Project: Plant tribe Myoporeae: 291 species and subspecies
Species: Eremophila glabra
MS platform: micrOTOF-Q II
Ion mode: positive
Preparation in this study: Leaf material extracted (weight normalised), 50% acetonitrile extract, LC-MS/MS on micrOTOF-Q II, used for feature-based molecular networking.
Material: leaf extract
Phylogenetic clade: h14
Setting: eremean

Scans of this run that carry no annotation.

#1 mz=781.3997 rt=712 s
MAJOR:
373.201	317.139	313.180	257.118	374.208
MINOR:
318.142	314.184	203.070	109.101	123.117	355.192	217.084	258.120	285.144	243.102	189.056

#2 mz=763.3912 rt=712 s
MAJOR:
317.138	373.201	313.181	355.194	374.200	318.143
MINOR:
257.119	356.191	314.184	203.072	295.169	215.069	667.365	243.111	239.098	258.127	375.218

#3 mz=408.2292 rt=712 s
MAJOR:
257.116	203.073	239.105	313.179	243.101	159.082
MINOR:
213.124	191.068	295.170	258.125	201.053	123.116	171.083	109.102	189.056	145.066	215.069	69.068	217.089	81.069	231.108	205.081	229.086	245.113	269.186	225.123	259.128	271.139

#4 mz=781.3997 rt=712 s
MAJOR:
373.202	313.181	317.140	257.119	374.205	314.184
MINOR:
318.143	203.072	355.187	217.086	258.119	123.117	189.053	285.152	245.115	109.102	375.207	269.193	243.100	295.167	285.181	231.101

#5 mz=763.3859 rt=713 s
MAJOR:
373.201	317.140	313.178	355.193
MINOR:
257.118	374.207	318.143	314.181	203.075	667.359	356.196	269.191	295.170	258.120	109.100	727.378	745.403	285.188	245.113

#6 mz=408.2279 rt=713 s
MAJOR:
257.119	203.070	313.179
MINOR:
243.103	213.127	258.119	159.080	239.107	123.117	109.103	217.086	191.068	189.056	271.135	201.054	229.082	295.169	231.101	171.076	205.088	317.138	271.180	245.116	199.111	258.181	215.067	95.085	267.167

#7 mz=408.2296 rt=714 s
MAJOR:
257.117	203.070	109.101	213.128	239.102
MINOR:
313.183	215.072	258.120	123.118	159.081	243.107	229.082	201.063	295.167	191.069	245.119	271.135	145.064	317.134	269.192	231.096	204.074	177.057	217.083	259.134	314.186	267.187	205.084

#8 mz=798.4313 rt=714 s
MAJOR:
373.200	313.179	317.141	374.203
MINOR:
408.236	314.177	203.070	318.145	375.206	409.242

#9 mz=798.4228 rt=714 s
MAJOR:
373.203	313.179	317.139	374.201
MINOR:
408.241	314.196	318.139	217.089	257.121	409.240	203.066	269.152

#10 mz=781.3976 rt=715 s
MAJOR:
317.140	373.200	313.180	374.206	257.119
MINOR:
318.142	314.181	203.068	355.189	243.105	217.087	258.123	123.118	285.148	109.103	667.350	319.144	315.189

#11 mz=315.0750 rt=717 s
MAJOR:
300.062	171.081	183.027	239.107	257.119	213.130	168.006	301.061
MINOR:
157.064	229.133	175.109	161.058	201.055	211.104	243.102	81.074	185.123	301.182	215.068	231.097	129.073	202.056	159.082	113.066	109.104	217.120	302.066	213.223

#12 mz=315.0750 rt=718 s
MAJOR:
300.062
MINOR:
301.069	213.127	239.102	229.124	168.005	183.028	201.055	257.117	171.081	302.065	147.083	215.131	185.093	197.095	227.101	129.065

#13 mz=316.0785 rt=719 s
MAJOR:
300.064
MINOR:
301.067	229.123	213.129	168.006	257.113	171.084	239.109	183.029	173.097	302.068	161.098

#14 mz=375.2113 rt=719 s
MAJOR:
229.121	227.106	257.115	297.188
MINOR:
213.127	203.068	239.107	230.124	258.119	201.055	69.069	199.110	243.103	228.114	67.055	315.190	159.084	298.186	95.083	171.080	157.064	255.130	257.171	215.104	131.089	214.140	241.116	215.074

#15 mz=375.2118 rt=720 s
MAJOR:
229.124	227.107	230.127	257.117	297.186
MINOR:
213.132	239.109	213.096	228.112	258.119	215.066	203.073	299.177	241.124	81.069	244.113	214.139	159.085	243.095	315.191	181.101	240.110	199.115	298.190	295.180	123.115	191.088	201.051

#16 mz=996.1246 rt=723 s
MAJOR:
682.079	683.080	684.084
MINOR:
680.080	681.174	315.103	685.090	772.573	681.083	679.089

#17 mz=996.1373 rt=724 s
MAJOR:
682.075	683.080
MINOR:
684.088	682.281	685.087	682.401

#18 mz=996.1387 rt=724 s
MAJOR:
682.076	683.080
MINOR:
684.089	684.177	680.081	685.080	681.082	680.227	688.820

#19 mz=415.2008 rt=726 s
MAJOR:
257.116	317.135	255.138
MINOR:
213.127	258.120	239.108	295.177	297.149	243.101	225.091	215.066	271.125	313.176	123.117	229.087	254.199	185.086	244.111	318.129	253.171	225.138	231.101

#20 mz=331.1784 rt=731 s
MAJOR:
257.118	213.128	275.128	239.103	258.124	171.083
MINOR:
185.098	159.082	203.070	215.070	229.115	214.128	157.062	211.109	253.123	231.107	240.109	276.130	315.190	107.084	217.083	207.095	201.058	173.091	257.207	227.149	199.107	145.062

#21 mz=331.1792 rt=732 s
MAJOR:
257.118	213.126	239.107	275.129	171.080	215.073	253.121	271.132	258.120	185.097
MINOR:
229.086	201.059	211.103	157.067	227.142	159.081	214.129	276.130	67.053	197.067	225.124	229.118	203.072	198.103	199.114	216.074	107.086	191.066

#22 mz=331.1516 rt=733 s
MAJOR:
257.117	213.127	271.133	253.121	185.097	171.080	275.130	239.107	215.072	157.066
MINOR:
227.143	258.122	229.088	211.078	199.113	201.055	254.123	214.130	225.126	198.103	276.131	272.138	230.089	186.100	184.089	243.135	172.084	243.108

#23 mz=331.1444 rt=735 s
MAJOR:
253.123	185.096	271.133	229.086	227.143	257.118	171.083	215.071	199.113	213.127	157.066	201.055	254.125	211.075
MINOR:
275.128	243.136	225.127	239.108	272.140	191.069	258.121	198.105	211.110	186.100	172.083	228.146	173.095	184.089

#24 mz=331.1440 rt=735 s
MAJOR:
253.122	185.096	271.134	229.084	171.081	227.143	199.111	201.056	215.071
MINOR:
211.074	157.066	257.118	225.124	254.124	213.129	272.139	243.141	186.101	228.146	198.104	275.131	230.087	197.061	203.073	209.133	183.078	184.089	216.077

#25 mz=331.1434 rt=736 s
MAJOR:
253.123	185.097	271.133	227.142	229.086	215.071	171.084	199.113	157.065	201.056
MINOR:
225.125	186.099	211.077	243.141	254.130	257.115	272.139	198.104	230.091	203.070	159.079	243.102	191.072	228.148	209.133	183.081	173.095	226.133

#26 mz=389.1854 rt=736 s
MAJOR:
271.132	311.167	191.070	201.055	97.065	215.072	253.122	227.138	177.057	95.085	269.155	243.106	272.132	159.084	185.095	171.080	199.114	157.065	267.175	257.115	293.151	203.066	81.070	269.115	229.086	205.086
MINOR:
189.057	197.091

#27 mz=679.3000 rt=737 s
MAJOR:
331.153	271.134
MINOR:
332.158	313.145	272.138	227.138	541.260	253.126

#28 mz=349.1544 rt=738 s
MAJOR:
227.143	271.132	191.069	171.079	185.097	215.070
MINOR:
199.114	203.069	228.147	253.123	85.065	229.087	272.137	147.079	225.126	157.068	177.054	173.058	243.130	189.059	81.072	159.082	289.146	201.059	198.105	192.076	172.084	201.124

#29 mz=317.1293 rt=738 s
MAJOR:
300.063	301.066	315.084
MINOR:
213.127	257.119	239.107	302.068	171.081	168.008	157.063	215.066	215.143	214.132

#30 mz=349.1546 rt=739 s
MAJOR:
227.144	271.132	185.097	191.070
MINOR:
171.082	215.072	228.145	203.071	253.120	229.086	199.112	272.138	225.127	147.081	157.066	85.065	81.071	189.054	159.080	201.053	243.138	177.056	192.075	198.104	289.150	145.063	172.084	230.086
